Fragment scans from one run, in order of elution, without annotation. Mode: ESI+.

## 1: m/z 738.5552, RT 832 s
738.5516, 1.00
173.0809, 0.60
150.1274, 0.40
184.0718, 0.28
735.5745, 0.23
735.5146, 0.20
331.1728, 0.19
735.6181, 0.16
320.0086, 0.15
734.5931, 0.14
736.5504, 0.14
109.0237, 0.13
734.8623, 0.13
445.2935, 0.12
264.2694, 0.12
737.0111, 0.12
139.1137, 0.12
189.1356, 0.12
518.8183, 0.12
217.0263, 0.11
540.8839, 0.11
185.0741, 0.11
187.1157, 0.11
691.5615, 0.11
227.1121, 0.11
362.9266, 0.11
130.0689, 0.11
151.1321, 0.11
316.1859, 0.10
136.1091, 0.10
255.2438, 0.10
598.4987, 0.10
696.5961, 0.10
172.1158, 0.10
177.0515, 0.10
217.1084, 0.10

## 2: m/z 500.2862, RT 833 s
500.2813, 1.00
310.3102, 0.30
226.9519, 0.27
461.3372, 0.26
497.5728, 0.14
459.3260, 0.12
311.3115, 0.11
418.2821, 0.09
496.5756, 0.07
362.9251, 0.07
166.0861, 0.06
495.5479, 0.06
497.3887, 0.06
496.9592, 0.06
494.5708, 0.06
184.0817, 0.05
217.1084, 0.05
471.9104, 0.05
303.9803, 0.05
457.3427, 0.05
461.3864, 0.05
409.2285, 0.05
434.7401, 0.05
223.1406, 0.04
441.3796, 0.04
498.2777, 0.04
493.1069, 0.04
498.3370, 0.04
430.2660, 0.04
104.8726, 0.04
279.1416, 0.04
294.1512, 0.04
472.3688, 0.04
494.6017, 0.04
185.8899, 0.04
454.3344, 0.04

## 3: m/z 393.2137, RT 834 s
393.2096, 1.00
391.2218, 0.16
255.9310, 0.14
226.9443, 0.13
135.0801, 0.13
391.2531, 0.11
354.9784, 0.10
302.8017, 0.10
391.1743, 0.09
158.9646, 0.09
255.0530, 0.08
376.2134, 0.08
120.9863, 0.07
129.9849, 0.05
182.9790, 0.05

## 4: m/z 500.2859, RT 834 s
500.2822, 1.00
461.3388, 0.58
459.3556, 0.19
497.5782, 0.18
226.9508, 0.18
310.3162, 0.15
418.2830, 0.15
457.3321, 0.13
498.5817, 0.12
463.3489, 0.11
462.3362, 0.09
497.4784, 0.09
279.1449, 0.09
498.4081, 0.09
459.3253, 0.09
280.1366, 0.09
121.0936, 0.08
333.2984, 0.08
484.3866, 0.08
375.9316, 0.08
325.2059, 0.08
159.1178, 0.07
265.9608, 0.07
90.9773, 0.07
311.3119, 0.07
320.8564, 0.07
495.5670, 0.06
213.0892, 0.06
457.3766, 0.06
461.4067, 0.06
255.9278, 0.06
461.1811, 0.06
460.3267, 0.06
231.2516, 0.06
498.5157, 0.06
173.1198, 0.06

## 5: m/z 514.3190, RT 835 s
514.3148, 1.00
257.2699, 0.17
512.5279, 0.13
512.4985, 0.12
243.9444, 0.12
511.5445, 0.11
287.2293, 0.11
265.9576, 0.11
512.4249, 0.10
326.3122, 0.10
184.8872, 0.10
217.0995, 0.09
158.9653, 0.09
347.1589, 0.09
171.1185, 0.09
511.4836, 0.08
473.3755, 0.08
163.1471, 0.08
181.0673, 0.08
205.1892, 0.08
494.4821, 0.08
226.9600, 0.08
475.3623, 0.08
511.3763, 0.08
172.1184, 0.08
229.1922, 0.08
476.4129, 0.08
261.1340, 0.07
305.2411, 0.07
474.3808, 0.07
116.0575, 0.07
135.0015, 0.07
242.9601, 0.07
283.2564, 0.07
477.3212, 0.07
208.1073, 0.07

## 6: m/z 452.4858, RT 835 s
452.4810, 1.00
385.0815, 0.15
165.0822, 0.14
435.3045, 0.14
284.2957, 0.12
411.1510, 0.12
257.2620, 0.11
450.2626, 0.11
256.2630, 0.11
450.2246, 0.11
246.9313, 0.10
256.9125, 0.10
278.1317, 0.10
450.3397, 0.10
228.2363, 0.10
214.2616, 0.10
379.2380, 0.10
134.1035, 0.10
282.2792, 0.09
449.1231, 0.09
217.1670, 0.09
226.9560, 0.09
326.3410, 0.09
285.3033, 0.08
229.2464, 0.08
418.3450, 0.08
445.4193, 0.08
172.0349, 0.08
95.0830, 0.07
368.9492, 0.07
450.3766, 0.07
450.4146, 0.07
250.9190, 0.07
268.2247, 0.07

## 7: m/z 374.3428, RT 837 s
374.3388, 1.00
372.2828, 0.17
372.3443, 0.17
372.3750, 0.15
198.0179, 0.14
129.9941, 0.12
285.1624, 0.11
301.1488, 0.10
308.9486, 0.08
326.1436, 0.06
305.1553, 0.06

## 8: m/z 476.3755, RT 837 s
310.3110, 1.00
476.3723, 0.91
474.4640, 0.47
311.3161, 0.35
270.9758, 0.19
397.3829, 0.13
474.2998, 0.12
122.1010, 0.12
393.2953, 0.12
217.1115, 0.11
135.0037, 0.11
116.0533, 0.11
310.3845, 0.11
408.3597, 0.11
296.8987, 0.10
228.2323, 0.10
237.0592, 0.10
474.5040, 0.10
433.3283, 0.09
338.2437, 0.09
473.4969, 0.09
361.8774, 0.09
473.4165, 0.09
461.3354, 0.08
474.4041, 0.07
248.9905, 0.07
434.3505, 0.07
463.5266, 0.07
474.1118, 0.07

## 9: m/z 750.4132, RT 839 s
709.3816, 1.00
711.3785, 0.44
710.3822, 0.43
712.3807, 0.14
748.5270, 0.09
695.3456, 0.05
164.0115, 0.04
150.1275, 0.04
694.3526, 0.04
693.3534, 0.04
158.9673, 0.04
217.1018, 0.04
654.3096, 0.03

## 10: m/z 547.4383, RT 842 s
547.4305, 1.00
150.1307, 0.61
544.4871, 0.42
545.3743, 0.38
508.5409, 0.38
337.0545, 0.37
544.4249, 0.36
406.3785, 0.32
509.3680, 0.32
243.9472, 0.30
393.3497, 0.30
504.4265, 0.30
509.5403, 0.29
445.3138, 0.29
545.5276, 0.29
394.3568, 0.28
532.4874, 0.28
135.1031, 0.27
133.0269, 0.26
311.2926, 0.26
215.1682, 0.26
500.4073, 0.26
543.4456, 0.26
129.9938, 0.25
259.1148, 0.25
283.2326, 0.25
287.2405, 0.24
143.0540, 0.24
268.2699, 0.23
137.1091, 0.23
277.0736, 0.23
487.4130, 0.22
545.4785, 0.22
363.1650, 0.21

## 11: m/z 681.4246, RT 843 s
681.4171, 1.00
150.1261, 0.52
381.1367, 0.51
147.1148, 0.35
325.0764, 0.21
173.0852, 0.20
136.1105, 0.19
679.6974, 0.18
269.0157, 0.16
620.5519, 0.16
139.1324, 0.15
148.1182, 0.15
129.0856, 0.14
677.4714, 0.14
383.1420, 0.14
664.4756, 0.13
679.4664, 0.13
196.1095, 0.13
327.0639, 0.12
677.5439, 0.12
617.5367, 0.12
678.5580, 0.12
310.1247, 0.12
327.3015, 0.12
408.8902, 0.12
135.1115, 0.11
172.1131, 0.11
239.1594, 0.11
298.2097, 0.11
134.9974, 0.11
181.0833, 0.11
661.6547, 0.11
679.2545, 0.11
292.2990, 0.11
382.1511, 0.11
461.1724, 0.11

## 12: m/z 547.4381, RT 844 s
547.4366, 1.00
150.1265, 0.96
545.4003, 0.74
545.4828, 0.59
508.5456, 0.50
521.5050, 0.43
545.4454, 0.41
510.3937, 0.40
311.2929, 0.38
377.1634, 0.37
379.2960, 0.37
545.5776, 0.37
282.2791, 0.36
504.4582, 0.36
151.1271, 0.34
298.3497, 0.34
479.0009, 0.34
509.5501, 0.34
507.3544, 0.33
136.1183, 0.32
153.0513, 0.32
278.0752, 0.32
184.1330, 0.32
299.3483, 0.32
294.9366, 0.31
521.4686, 0.31
293.2745, 0.30
411.8655, 0.30
479.3450, 0.30
407.3664, 0.30
429.2632, 0.29
137.1349, 0.28
158.9646, 0.28
172.1131, 0.28
257.2284, 0.28
310.2579, 0.28

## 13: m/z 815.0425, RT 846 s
150.1281, 1.00
184.0731, 0.21
134.0982, 0.15
811.5316, 0.10
136.1104, 0.10
219.1835, 0.10
674.6033, 0.10
214.1450, 0.08
662.3944, 0.08
812.6385, 0.07
678.8636, 0.07
709.9629, 0.07
811.6095, 0.07
589.5202, 0.07
135.1032, 0.07
207.1351, 0.07
305.2514, 0.07
392.8844, 0.07
573.6059, 0.07
811.7026, 0.07
492.3116, 0.06
607.5688, 0.06
753.9967, 0.06
811.4304, 0.06
458.6586, 0.06
146.9893, 0.06
151.1321, 0.06
674.2896, 0.06
782.5642, 0.06
287.1820, 0.06
635.3502, 0.06
702.9963, 0.06
747.5240, 0.06
485.9339, 0.06
559.4711, 0.06
812.0768, 0.06

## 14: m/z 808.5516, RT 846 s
150.1271, 1.00
805.5863, 0.62
217.1030, 0.51
674.6050, 0.45
136.1145, 0.29
151.1344, 0.28
740.5808, 0.22
471.9491, 0.20
107.9685, 0.19
805.0766, 0.19
472.9224, 0.19
184.0705, 0.18
135.0801, 0.18
296.2129, 0.18
545.8845, 0.18
137.1186, 0.17
770.3696, 0.17
511.3725, 0.17
474.3994, 0.17
532.8829, 0.16
536.3203, 0.16
661.5752, 0.16
681.4919, 0.16
134.0942, 0.16
220.2041, 0.16
226.9560, 0.16
672.6317, 0.16
401.9419, 0.16
404.9043, 0.15
173.0805, 0.15
232.9039, 0.15
502.8905, 0.15
628.5911, 0.15
749.0974, 0.15
415.3138, 0.15
480.5441, 0.15

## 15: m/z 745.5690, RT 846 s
709.3796, 1.00
745.5711, 0.23
743.6500, 0.16
710.3710, 0.13
619.5255, 0.13
150.1281, 0.12
627.5058, 0.09
675.6129, 0.09
676.6140, 0.09
217.1083, 0.09
151.1295, 0.08
743.5685, 0.07
674.6213, 0.07
712.3884, 0.07
164.1460, 0.07
571.2442, 0.07
438.0992, 0.06
221.1650, 0.06
317.2021, 0.06
693.3691, 0.06
215.1860, 0.06
305.1993, 0.06
317.1383, 0.06
675.9702, 0.06
742.0005, 0.06
393.2790, 0.06
688.6073, 0.06
711.7617, 0.06
136.1113, 0.06
442.2244, 0.06
686.6373, 0.06
704.3425, 0.06
270.9734, 0.05
704.6489, 0.05
154.0871, 0.05
240.2348, 0.05

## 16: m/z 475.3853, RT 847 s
135.0028, 1.00
271.9786, 0.88
473.3496, 0.81
158.9673, 0.58
135.1172, 0.55
432.3451, 0.54
473.5072, 0.53
472.2998, 0.50
172.1237, 0.48
433.3596, 0.48
270.9757, 0.47
311.3072, 0.44
336.9381, 0.43
473.1825, 0.43
473.4716, 0.43
436.3642, 0.42
226.9532, 0.41
174.0875, 0.40
472.4096, 0.40
473.0988, 0.40
268.9586, 0.39
350.1878, 0.37
303.9630, 0.36
473.4062, 0.36
350.3033, 0.35
310.3143, 0.34
223.0931, 0.32
271.1432, 0.32
428.3322, 0.29
436.9797, 0.29
456.3645, 0.28
472.4820, 0.27
287.0204, 0.26
447.3706, 0.25
473.8494, 0.25
433.2974, 0.24

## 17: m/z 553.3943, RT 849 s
550.6277, 1.00
551.6283, 0.65
553.3896, 0.60
313.1799, 0.52
150.1330, 0.21
351.1696, 0.20
289.2540, 0.20
508.5571, 0.19
551.4451, 0.19
551.5398, 0.18
512.4069, 0.17
310.3141, 0.16
513.3881, 0.15
268.2996, 0.15
269.3012, 0.15
282.3126, 0.15
314.1859, 0.15
496.3160, 0.15
267.1533, 0.14
288.2725, 0.14
495.5581, 0.14
511.3970, 0.14
298.3549, 0.13
135.0038, 0.13
199.1479, 0.13
203.0680, 0.13
206.0996, 0.13
483.3928, 0.12
311.2859, 0.12
513.2438, 0.12
271.2414, 0.12
362.9303, 0.12
384.2852, 0.12
256.2686, 0.12
312.1749, 0.12
369.1886, 0.11

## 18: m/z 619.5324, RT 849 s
150.1269, 1.00
540.0062, 0.95
617.5753, 0.80
616.5615, 0.62
617.4761, 0.53
619.5286, 0.52
578.4207, 0.50
151.1271, 0.37
313.9179, 0.35
331.9590, 0.34
477.9794, 0.33
186.9619, 0.29
351.9551, 0.28
579.4837, 0.27
289.9481, 0.27
457.9777, 0.27
479.0145, 0.27
379.2496, 0.26
204.9783, 0.26
308.2386, 0.26
313.1356, 0.25
411.9706, 0.25
447.3535, 0.24
371.9680, 0.24
433.9752, 0.24
615.5049, 0.24
203.9936, 0.24
310.9314, 0.24
393.9586, 0.24
541.0132, 0.24
139.0479, 0.23
268.0193, 0.23
616.6306, 0.23
541.2957, 0.23
173.0887, 0.22
217.0995, 0.22

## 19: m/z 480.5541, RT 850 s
480.5497, 1.00
310.3156, 0.23
478.4368, 0.16
478.3460, 0.16
173.0792, 0.15
464.5258, 0.15
477.4075, 0.15
151.1122, 0.15
216.9292, 0.15
174.1240, 0.14
195.1295, 0.14
217.1090, 0.14
240.2345, 0.14
235.0375, 0.14
415.1957, 0.13
257.3079, 0.13
478.5290, 0.12
242.1941, 0.12
464.4257, 0.12
173.1170, 0.12
257.2345, 0.12
226.9527, 0.11
478.2950, 0.11
243.9254, 0.10
344.9409, 0.10
441.2982, 0.10
210.1273, 0.10
230.2476, 0.10
219.1096, 0.10
435.3662, 0.10
440.1380, 0.10
478.6825, 0.10
286.3156, 0.09
441.1406, 0.09
421.3457, 0.09
241.2195, 0.09

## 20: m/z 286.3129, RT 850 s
286.3112, 1.00
217.1028, 0.11
229.1557, 0.11
207.0575, 0.10
218.1209, 0.10
173.0777, 0.10
270.2717, 0.10
199.1701, 0.09
210.8896, 0.08
271.1231, 0.07
149.0982, 0.07
243.8912, 0.07
269.1082, 0.06

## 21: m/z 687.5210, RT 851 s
619.5257, 1.00
150.1291, 0.55
620.5272, 0.38
685.4340, 0.24
687.5181, 0.20
510.4290, 0.12
685.6428, 0.12
380.2535, 0.12
621.5386, 0.12
240.2283, 0.11
581.3287, 0.11
685.5560, 0.11
218.9240, 0.11
173.0777, 0.11
264.2722, 0.11
107.9662, 0.10
606.9942, 0.10
646.2277, 0.10
261.1883, 0.10
519.0575, 0.10
554.8854, 0.10
625.3013, 0.10
295.1448, 0.10
362.9221, 0.10
622.5342, 0.10
685.6044, 0.10
192.1386, 0.09
204.0842, 0.09
616.9587, 0.09
648.5095, 0.09
151.1308, 0.09
684.4160, 0.09
226.9497, 0.09
627.3882, 0.09
633.4294, 0.09
427.2611, 0.09

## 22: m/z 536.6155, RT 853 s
536.6104, 1.00
150.1253, 0.29
534.4996, 0.29
533.4655, 0.21
498.3911, 0.19
282.2811, 0.19
494.5186, 0.18
492.5431, 0.16
284.3289, 0.16
533.3859, 0.14
128.9566, 0.14
210.1071, 0.14
262.9572, 0.14
149.1347, 0.14
331.1071, 0.14
271.1461, 0.13
534.5536, 0.13
282.3167, 0.13
491.4106, 0.13
494.3355, 0.13
270.3110, 0.13
311.2996, 0.13
135.0036, 0.12
284.2966, 0.12
499.3660, 0.12
521.5500, 0.12
296.3017, 0.12
116.0574, 0.11
415.2120, 0.11
417.1974, 0.11
498.2326, 0.11
268.3058, 0.11
200.9576, 0.11
497.2558, 0.11
147.1147, 0.11
496.2135, 0.10

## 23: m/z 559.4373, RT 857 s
559.4319, 1.00
557.4812, 0.21
150.1311, 0.20
556.4830, 0.10
270.9925, 0.09
172.1157, 0.09
516.3959, 0.08
205.0811, 0.08
516.5074, 0.08
540.3748, 0.08
542.4633, 0.08
544.8809, 0.08
200.9523, 0.07
521.3917, 0.07
557.5786, 0.07
236.0580, 0.07
135.0085, 0.07
543.4371, 0.07
501.3923, 0.07
167.9869, 0.07
354.8772, 0.06
519.4581, 0.06
226.9591, 0.06
181.9467, 0.06
321.1382, 0.06
422.8961, 0.06
459.3751, 0.06
229.1952, 0.06
519.2127, 0.06
162.9388, 0.06
517.4316, 0.05
517.4396, 0.05
270.3147, 0.05
359.8583, 0.05
506.4048, 0.05
556.5705, 0.05

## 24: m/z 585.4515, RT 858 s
150.1282, 1.00
585.4498, 0.78
151.1334, 0.61
135.0015, 0.56
173.0780, 0.51
582.5955, 0.48
574.5074, 0.44
372.8972, 0.43
583.4111, 0.42
513.3612, 0.40
537.3857, 0.38
283.3067, 0.35
271.9762, 0.33
543.3489, 0.33
544.5418, 0.33
583.5076, 0.32
136.1114, 0.31
256.2686, 0.31
282.3027, 0.31
158.9651, 0.30
545.5408, 0.29
244.8467, 0.29
284.2957, 0.28
220.0714, 0.27
380.9531, 0.27
519.4031, 0.27
304.2263, 0.26
416.1621, 0.26
435.3088, 0.26
545.4648, 0.26
169.1134, 0.26
543.4645, 0.26
583.5728, 0.26
175.1183, 0.25
225.0115, 0.25
332.0317, 0.25

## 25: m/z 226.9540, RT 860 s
207.0553, 1.00
185.1040, 0.81
225.1998, 0.79
97.1003, 0.78
225.1312, 0.75
90.9793, 0.74
144.9577, 0.66
199.1201, 0.66
208.1668, 0.66
167.1447, 0.65
170.1504, 0.62
185.1745, 0.62
184.2107, 0.60
158.9674, 0.57
167.0546, 0.38

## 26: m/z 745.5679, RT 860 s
150.1282, 1.00
745.5593, 0.68
743.6420, 0.25
226.9520, 0.19
743.5168, 0.18
742.7207, 0.16
742.5217, 0.15
743.7288, 0.15
674.6193, 0.14
151.1290, 0.14
721.1810, 0.13
743.5850, 0.13
705.5351, 0.12
135.1057, 0.12
277.1395, 0.12
698.6509, 0.12
244.0940, 0.11
474.9247, 0.11
542.9646, 0.11
129.9851, 0.11
437.3796, 0.11
472.9159, 0.11
626.5530, 0.11
741.7060, 0.11
135.0040, 0.11
137.0139, 0.11
462.3621, 0.11
709.7308, 0.11
134.0967, 0.11
190.1444, 0.11
525.3168, 0.11
738.8878, 0.11
270.9764, 0.10
404.9205, 0.10
184.0750, 0.10
200.9467, 0.10

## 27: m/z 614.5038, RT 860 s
312.3258, 1.00
150.1268, 0.32
612.5386, 0.31
611.5280, 0.24
612.6395, 0.24
177.0517, 0.21
611.4347, 0.19
612.4654, 0.18
265.1440, 0.15
299.2869, 0.14
574.4985, 0.14
225.0416, 0.13
136.1141, 0.13
535.5241, 0.13
599.5515, 0.13
135.1104, 0.13
552.3444, 0.13
233.1047, 0.12
164.1453, 0.12
345.2043, 0.12
362.2676, 0.12
571.4853, 0.12
543.4609, 0.12
158.9674, 0.11
241.2109, 0.11
369.0453, 0.11
560.3809, 0.11
343.2105, 0.11
207.0896, 0.11
311.3078, 0.11
314.3311, 0.11
540.0100, 0.11
204.0849, 0.10
429.4248, 0.10
226.9534, 0.10
241.2727, 0.10

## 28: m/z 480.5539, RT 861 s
480.5504, 1.00
199.1795, 0.25
217.1919, 0.15
478.4218, 0.08
143.1234, 0.08
413.2324, 0.07
135.0016, 0.07
204.0877, 0.07
270.3148, 0.06
301.1454, 0.06
242.2815, 0.06
227.9498, 0.06
477.3985, 0.06
478.5297, 0.06
213.1359, 0.06
310.3066, 0.06
156.1484, 0.06
256.3135, 0.06
437.3254, 0.06
464.5218, 0.05
200.1887, 0.05
217.1031, 0.05
225.1490, 0.05
441.3592, 0.05
478.3563, 0.05
218.9305, 0.05
477.3653, 0.05
344.9603, 0.05
478.4878, 0.05
478.7426, 0.05
286.3130, 0.05
441.3018, 0.04
478.5629, 0.04

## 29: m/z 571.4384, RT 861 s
571.4378, 1.00
569.4534, 0.64
150.1299, 0.33
471.3434, 0.25
569.5898, 0.25
569.5615, 0.21
568.5791, 0.20
505.4350, 0.19
568.4829, 0.15
311.3021, 0.15
284.3009, 0.15
472.3509, 0.13
506.4411, 0.13
486.3757, 0.12
136.1164, 0.12
129.9919, 0.11
103.0970, 0.11
175.0745, 0.11
283.9807, 0.10
199.1781, 0.09
232.1728, 0.09
289.2366, 0.09
430.9190, 0.09
487.3690, 0.09
153.1254, 0.09
471.4096, 0.09
532.4703, 0.09
394.4566, 0.09
255.2854, 0.08
369.0644, 0.08
196.1145, 0.08
554.4792, 0.08
371.1702, 0.08
380.9534, 0.08
420.8772, 0.08
173.1332, 0.07

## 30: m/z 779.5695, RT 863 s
779.5646, 1.00
150.1272, 0.56
497.3069, 0.37
736.6039, 0.18
777.6168, 0.17
273.1818, 0.15
644.9219, 0.15
302.9885, 0.14
313.2798, 0.13
736.4810, 0.13
158.9696, 0.13
629.4504, 0.13
735.6079, 0.13
218.1152, 0.12
234.1446, 0.12
217.1017, 0.12
422.8835, 0.12
151.1319, 0.12
298.1856, 0.12
357.2014, 0.12
776.7048, 0.12
368.9834, 0.12
515.8936, 0.12
778.0331, 0.12
314.9977, 0.11
167.9790, 0.11
173.0747, 0.11
523.2515, 0.11
776.5511, 0.11
777.5176, 0.11
201.1666, 0.11
231.2091, 0.11
362.9301, 0.11
513.9426, 0.11
547.0056, 0.11
147.1147, 0.11

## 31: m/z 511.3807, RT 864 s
509.5849, 1.00
508.5831, 0.74
509.4826, 0.14
254.2825, 0.13
256.2665, 0.13
283.3199, 0.11
509.2613, 0.10
472.3556, 0.09
116.0599, 0.09
496.6795, 0.09
471.3690, 0.09
508.8070, 0.08
188.0095, 0.08
467.4096, 0.08
195.1241, 0.08
106.0292, 0.08
375.2642, 0.08
509.4140, 0.08
228.1719, 0.07
319.2541, 0.07
481.4519, 0.07
508.4975, 0.07
508.9649, 0.07
268.2669, 0.07
479.5063, 0.07
200.9522, 0.07
212.2301, 0.07
441.8729, 0.07
464.5186, 0.07
470.3453, 0.07
336.9291, 0.07
492.4440, 0.07
177.0328, 0.07
339.3935, 0.07
465.5144, 0.07
268.9649, 0.06

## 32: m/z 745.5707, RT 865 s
150.1277, 1.00
270.9760, 0.32
743.6479, 0.31
151.1316, 0.27
742.6310, 0.26
474.9351, 0.24
743.5768, 0.23
742.7072, 0.21
472.8968, 0.21
114.0402, 0.20
243.1772, 0.19
137.1139, 0.18
742.5449, 0.18
136.1113, 0.17
144.0795, 0.17
742.4863, 0.16
704.3847, 0.16
175.0313, 0.16
217.0995, 0.16
281.9749, 0.16
313.2799, 0.16
464.9153, 0.16
306.2815, 0.15
709.3531, 0.15
477.2559, 0.15
727.6127, 0.15
265.9608, 0.14
109.0942, 0.14
157.1756, 0.14
164.1374, 0.14
184.0704, 0.14
240.2255, 0.14
174.1110, 0.14
278.9586, 0.14
458.8376, 0.14
271.1266, 0.14

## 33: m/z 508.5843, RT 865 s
508.5785, 1.00
506.4694, 0.12
505.4403, 0.11
172.1158, 0.09
506.5286, 0.07
490.5469, 0.07
274.1466, 0.06
199.1828, 0.06
200.1863, 0.06
109.1026, 0.06
151.0733, 0.06
325.3781, 0.05
284.2889, 0.05
211.1934, 0.05
337.3289, 0.05
132.9949, 0.05
487.3608, 0.05
492.4911, 0.05
244.2678, 0.05
196.2099, 0.05
150.1243, 0.05
245.1176, 0.04
256.3073, 0.04
505.5048, 0.04
479.4279, 0.04
282.2859, 0.04
464.5507, 0.04
228.2350, 0.04
264.2661, 0.04
270.3081, 0.04
466.9817, 0.04
491.4509, 0.04
242.1975, 0.04
256.2558, 0.04
467.3860, 0.04

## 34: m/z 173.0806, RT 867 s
173.0788, 1.00
135.1032, 0.06
156.0822, 0.06
160.0983, 0.04
157.0932, 0.04
158.0876, 0.03

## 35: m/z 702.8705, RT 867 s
150.1277, 1.00
226.9503, 0.44
700.6634, 0.36
430.9149, 0.34
563.5408, 0.34
184.0709, 0.30
564.5352, 0.25
498.8926, 0.19
158.9679, 0.18
151.1305, 0.17
699.6020, 0.17
135.1089, 0.16
656.9760, 0.15
288.2216, 0.15
586.4508, 0.15
150.1963, 0.14
700.4423, 0.14
563.6210, 0.14
699.8284, 0.12
333.2038, 0.11
566.8758, 0.10
661.5852, 0.10
401.9407, 0.10
256.2583, 0.10
499.8913, 0.10
664.3523, 0.10
688.2781, 0.10
134.9968, 0.10
241.2290, 0.10
349.2681, 0.10
136.1159, 0.10
294.9400, 0.09
618.3492, 0.09
699.4352, 0.09
183.2186, 0.09
428.8344, 0.09

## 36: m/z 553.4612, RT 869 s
553.4575, 1.00
550.6279, 0.85
551.6299, 0.64
226.9565, 0.19
551.5377, 0.16
264.2643, 0.16
513.4148, 0.15
216.9198, 0.14
172.1167, 0.14
238.2522, 0.14
270.2850, 0.14
254.2500, 0.13
420.8841, 0.12
217.1287, 0.11
518.5185, 0.11
107.9601, 0.11
302.2787, 0.11
550.9035, 0.11
551.4444, 0.11
432.3611, 0.11
352.8980, 0.10
300.3096, 0.10
469.9837, 0.10
509.3778, 0.10
550.7120, 0.10
218.1004, 0.09
253.1652, 0.09
337.9357, 0.09
283.2628, 0.09
551.8989, 0.09
158.9626, 0.09
247.0969, 0.09
253.2729, 0.09
271.2838, 0.09
265.2665, 0.09
347.1216, 0.09

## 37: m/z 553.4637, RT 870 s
553.4593, 1.00
551.6335, 0.36
550.6309, 0.32
550.5141, 0.12
282.2758, 0.08
352.8931, 0.08
298.3522, 0.07
550.4274, 0.07
174.1136, 0.06
551.4458, 0.06
532.8323, 0.06
550.7194, 0.06
300.2940, 0.06
537.5469, 0.06
252.2826, 0.05
150.1310, 0.05
420.8806, 0.05
515.4282, 0.05
513.1535, 0.05
349.1827, 0.05
299.3498, 0.05
192.9950, 0.05
270.3253, 0.05
507.5068, 0.05
172.1105, 0.04
485.9426, 0.04
532.5430, 0.04
226.2130, 0.04
257.2315, 0.04
511.2978, 0.04
551.2405, 0.04
551.4100, 0.04
226.9515, 0.04
156.1394, 0.04
214.9904, 0.04
481.2903, 0.04

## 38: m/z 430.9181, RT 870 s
226.9510, 1.00
158.9636, 0.51
227.9548, 0.21
90.9754, 0.17
133.0883, 0.16
312.3085, 0.14
148.1123, 0.14
428.2248, 0.12
150.1305, 0.11
365.1325, 0.11
228.9547, 0.08
216.9206, 0.08
428.2701, 0.08
429.3045, 0.07
226.9980, 0.07
429.3416, 0.07
162.0178, 0.06
428.3730, 0.06
244.2086, 0.06
389.2911, 0.06
294.9454, 0.05

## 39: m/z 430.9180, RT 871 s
226.9554, 1.00
158.9656, 0.31
135.1114, 0.13
429.3354, 0.13
165.0096, 0.12
150.1320, 0.11
294.9378, 0.11
227.9555, 0.10
90.9744, 0.09
427.3069, 0.09
428.4292, 0.09
129.9884, 0.08
151.1286, 0.08
406.0578, 0.07
159.0013, 0.07
428.7438, 0.07
362.2402, 0.07
166.1261, 0.06
233.9186, 0.06
388.9533, 0.06
244.8552, 0.06
311.2994, 0.06
428.3195, 0.06
295.9554, 0.06
362.9373, 0.05
429.3045, 0.04
161.0809, 0.04

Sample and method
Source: Streptococcus gordonii
MS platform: maXis
Preparation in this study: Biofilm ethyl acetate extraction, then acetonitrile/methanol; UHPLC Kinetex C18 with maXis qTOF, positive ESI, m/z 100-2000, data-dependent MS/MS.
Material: biofilm extract
Dataset: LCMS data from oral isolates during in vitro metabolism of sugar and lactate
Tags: oral bacteria
MassIVE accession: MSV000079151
